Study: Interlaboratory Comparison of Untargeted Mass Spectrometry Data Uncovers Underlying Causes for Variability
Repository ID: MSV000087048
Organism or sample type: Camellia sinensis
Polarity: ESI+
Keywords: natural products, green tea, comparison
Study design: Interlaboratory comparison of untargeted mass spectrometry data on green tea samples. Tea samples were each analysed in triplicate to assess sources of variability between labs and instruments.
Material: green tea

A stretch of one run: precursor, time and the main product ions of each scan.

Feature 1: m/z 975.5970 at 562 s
1. 975.5631,100
2. 975.4622,1
3. 975.7065,1

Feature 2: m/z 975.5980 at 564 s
1. 975.5640,100
2. 974.5847,1

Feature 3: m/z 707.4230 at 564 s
1. 707.3970,100
2. 707.4825,5
3. 706.5147,1
4. 707.5366,1

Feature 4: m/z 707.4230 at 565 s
1. 707.3979,100
2. 707.4808,4
3. 707.3309,1
4. 706.5212,1

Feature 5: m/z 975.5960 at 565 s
1. 507.4025,100

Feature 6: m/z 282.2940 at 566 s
1. 247.2428,100
2. 265.2537,84
3. 97.1020,68
4. 95.0863,50
5. 135.1175,49
6. 83.0857,41
7. 149.1331,38
8. 109.1018,35
9. 121.1014,34
10. 81.0702,34
11. 163.1497,30
12. 142.1232,30
13. 111.1165,28
14. 111.0822,28

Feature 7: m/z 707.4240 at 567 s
1. 184.0746,100

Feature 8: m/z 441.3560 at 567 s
1. 207.1750,100
2. 301.1814,69
3. 83.0852,53
4. 285.1853,51
5. 401.1541,35
6. 425.3444,25
7. 426.3424,21
8. 129.0544,20
9. 69.0695,20
10. 341.0190,19
11. 201.1613,18
12. 153.0891,18
13. 302.1820,17
14. 111.0440,17

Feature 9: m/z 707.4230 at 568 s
1. 453.1414,100
2. 171.1019,72
3. 227.1270,68
4. 313.2749,65
5. 184.0718,59

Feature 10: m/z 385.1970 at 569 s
1. 324.3279,100
2. 105.0693,73
3. 367.3291,42
4. 366.3394,39
5. 271.2292,35
6. 343.1328,34
7. 281.0560,30
8. 149.0229,28
9. 325.3308,28
10. 207.1399,25
11. 343.2361,25
12. 123.1176,25
13. 135.1189,23
14. 367.3483,23

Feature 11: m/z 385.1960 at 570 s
1. 105.0699,100
2. 324.3266,82
3. 281.0466,49
4. 125.1334,32
5. 97.1020,32
6. 348.3089,30
7. 325.3349,30
8. 366.3644,28
9. 247.2427,25
10. 271.2429,24
11. 171.1067,23
12. 344.1408,23
13. 343.1347,22
14. 352.0930,22

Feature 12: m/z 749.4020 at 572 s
1. 523.3611,100
2. 524.3633,26
3. 731.3636,10
4. 579.2797,9
5. 525.3676,6
6. 511.1469,5
7. 732.3694,3
8. 580.2836,3
9. 353.2647,2
10. 285.1306,2
11. 493.1348,2

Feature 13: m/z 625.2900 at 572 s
1. 538.2567,100
2. 607.2568,75
3. 565.2474,74
4. 566.2501,68
5. 581.2767,45
6. 539.2603,37
7. 608.2584,34
8. 521.2526,31
9. 567.2524,23
10. 582.2806,18
11. 609.4514,13
12. 522.2587,12

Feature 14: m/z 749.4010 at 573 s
1. 523.3615,100
2. 524.3647,36
3. 579.2796,11
4. 731.3640,11
5. 525.3657,7
6. 511.1442,5
7. 732.3668,3
8. 580.2870,3
9. 493.1303,3
10. 505.3510,2

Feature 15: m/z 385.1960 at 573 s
1. 281.0508,100
2. 324.3276,68
3. 369.3987,53
4. 247.2496,51
5. 370.2861,38
6. 105.0710,37
7. 120.0666,37
8. 296.3324,32
9. 89.0559,25
10. 247.2335,23
11. 147.0667,23
12. 283.1592,19
13. 95.0846,18
14. 165.1632,18

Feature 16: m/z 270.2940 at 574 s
1. 158.1546,100
2. 71.0858,15
3. 159.1600,8
4. 57.0712,4

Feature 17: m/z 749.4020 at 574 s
1. 523.3624,100
2. 524.3646,31
3. 579.2828,10
4. 731.3652,10
5. 525.3688,7
6. 732.3737,4
7. 511.1440,4
8. 580.2892,3
9. 285.1307,3
10. 505.3543,2
11. 493.1336,2
12. 353.2700,2

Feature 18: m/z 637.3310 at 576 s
1. 581.2447,100
2. 582.2468,31
3. 525.1814,13
4. 583.2505,6
5. 619.2546,4
6. 526.1860,3
7. 620.2567,2

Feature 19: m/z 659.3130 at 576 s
1. 143.0722,100
2. 498.4146,84
3. 184.0734,68
4. 59.0498,62
5. 438.3532,51
6. 125.0573,47
7. 229.1483,46
8. 619.4036,45
9. 596.4277,42
10. 133.0908,41
11. 641.4433,41
12. 607.3823,38
13. 173.1539,38
14. 619.4542,37

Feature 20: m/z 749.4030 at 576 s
1. 523.3609,100
2. 524.3629,34
3. 579.2804,10
4. 731.3627,10
5. 525.3657,6
6. 580.2823,5
7. 511.1457,4
8. 732.3696,3
9. 285.1313,2
10. 493.1362,2

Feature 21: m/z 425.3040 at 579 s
1. 385.1787,100
2. 365.1932,46
3. 386.1814,21
4. 366.1952,11
5. 301.1396,9

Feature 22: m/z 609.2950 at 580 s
1. 591.2623,100
2. 592.2662,42
3. 531.2412,15
4. 593.2664,10
5. 559.2353,8
6. 532.2423,5

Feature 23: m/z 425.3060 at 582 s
1. 385.1793,100
2. 365.1938,47
3. 386.1841,23
4. 315.1214,13
5. 366.1986,11
6. 301.1452,9
7. 281.1375,8
8. 387.1811,7
9. 343.1295,4
10. 167.1043,4
11. 409.3435,3
12. 324.3278,3

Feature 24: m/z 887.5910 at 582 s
1. 609.2703,100
2. 610.2726,34
3. 591.2595,17
4. 592.2584,9
5. 611.2785,8
6. 869.4517,7
7. 608.2581,7
8. 870.4709,6
9. 869.4860,5
10. 643.4542,4
11. 804.5480,4
12. 871.4620,3
13. 871.5039,3
14. 872.4805,3

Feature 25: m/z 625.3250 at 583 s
1. 565.2795,100
2. 552.2714,65
3. 281.0531,63
4. 566.2842,52
5. 455.3712,31
6. 297.0831,29
7. 553.2781,28

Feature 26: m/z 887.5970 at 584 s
1. 609.2698,100
2. 610.2726,31
3. 591.2599,17
4. 869.4691,16
5. 608.2583,11
6. 871.4796,7
7. 611.2696,6
8. 870.4728,6
9. 592.2624,5
10. 804.5537,3
11. 805.5352,3
12. 869.5549,3

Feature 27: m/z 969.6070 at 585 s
1. 969.5743,100
2. 969.6661,3
3. 968.5620,1

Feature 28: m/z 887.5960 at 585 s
1. 609.2718,100
2. 610.2719,41
3. 591.2607,21
4. 869.4742,16
5. 608.2617,11
6. 592.2635,10
7. 611.2731,9
8. 870.4684,6
9. 871.4877,6
10. 643.4590,5
11. 804.5494,5
12. 870.5594,3
13. 805.5511,3
14. 869.5656,3

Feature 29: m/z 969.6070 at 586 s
1. 969.5754,100
2. 969.6730,3
3. 968.5660,1
4. 969.4775,1

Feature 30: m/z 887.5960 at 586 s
1. 609.2698,100
2. 610.2733,41
3. 591.2564,23
4. 869.4676,15
5. 608.2640,12
6. 871.4893,9
7. 611.2762,8
8. 592.2607,7
9. 870.4553,6
10. 643.4548,6
11. 804.5489,5
12. 869.5612,4
13. 805.5526,4
14. 661.4678,3
